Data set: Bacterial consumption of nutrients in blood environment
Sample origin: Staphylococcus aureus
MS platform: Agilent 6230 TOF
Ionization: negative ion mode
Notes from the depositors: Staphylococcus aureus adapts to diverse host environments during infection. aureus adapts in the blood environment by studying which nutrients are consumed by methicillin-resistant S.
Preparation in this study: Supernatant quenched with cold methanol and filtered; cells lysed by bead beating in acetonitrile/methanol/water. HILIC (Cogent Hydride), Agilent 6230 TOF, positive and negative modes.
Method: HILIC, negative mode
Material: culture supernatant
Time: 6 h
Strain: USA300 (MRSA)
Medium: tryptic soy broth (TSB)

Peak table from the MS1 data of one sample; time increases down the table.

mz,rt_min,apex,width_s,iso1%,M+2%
405.164,1.09,2.5e4,4,-,-
383.138,1.09,2.2e4,4,-,-
201.801,1.09,2.0e4,10,-,-
188.034,1.10,4.7e4,5,-,-
151.038,1.10,4.7e4,6,-,-
321.119,1.10,3.8e4,4,-,-
637.142,1.10,3.4e4,3,-,-
121.028,1.10,3.2e4,4,-,-
296.073,1.10,3.2e4,6,-,-
369.121,1.10,2.4e4,4,-,-
306.095,1.12,4.0e4,4,-,-
186.075,1.12,3.7e4,6,-,-
204.061,1.12,3.7e4,4,-,-
222.051,1.12,3.6e4,4,-,-
252.049,1.12,2.9e4,5,-,-
180.023,1.12,1.7e4,4,-,-
100.003,1.12,1.5e4,4,-,-
451.171,1.12,1.4e4,5,-,-
552.195,1.12,1.3e4,6,-,-
534.202,1.12,1.1e4,5,-,-
287.089,1.12,9.5e3,4,-,-
425.120,1.12,8.9e3,7,-,-
464.164,1.14,2.9e4,3,-,-
505.154,1.14,2.2e4,12,-,-
402.134,1.14,1.4e4,6,-,-
363.031,1.14,1.3e4,6,-,-
243.024,1.14,1.2e4,10,-,-
164.036,1.14,1.1e4,6,-,-
959.981,1.14,8.4e3,30,-,-
471.147,1.14,8.2e3,4,-,-
540.173,1.14,7.0e3,5,-,-
262.045,1.15,3.6e4,5,-,-
348.098,1.15,3.0e4,6,-,-
397.047,1.15,2.9e4,3,-,-
161.008,1.15,2.8e4,4,-,-
182.998,1.15,2.7e4,14,-,-
210.993,1.15,2.6e4,9,-,-
213.008,1.15,2.4e4,8,-,-
582.194,1.15,1.8e4,4,-,-
575.206,1.15,1.7e4,5,-,-
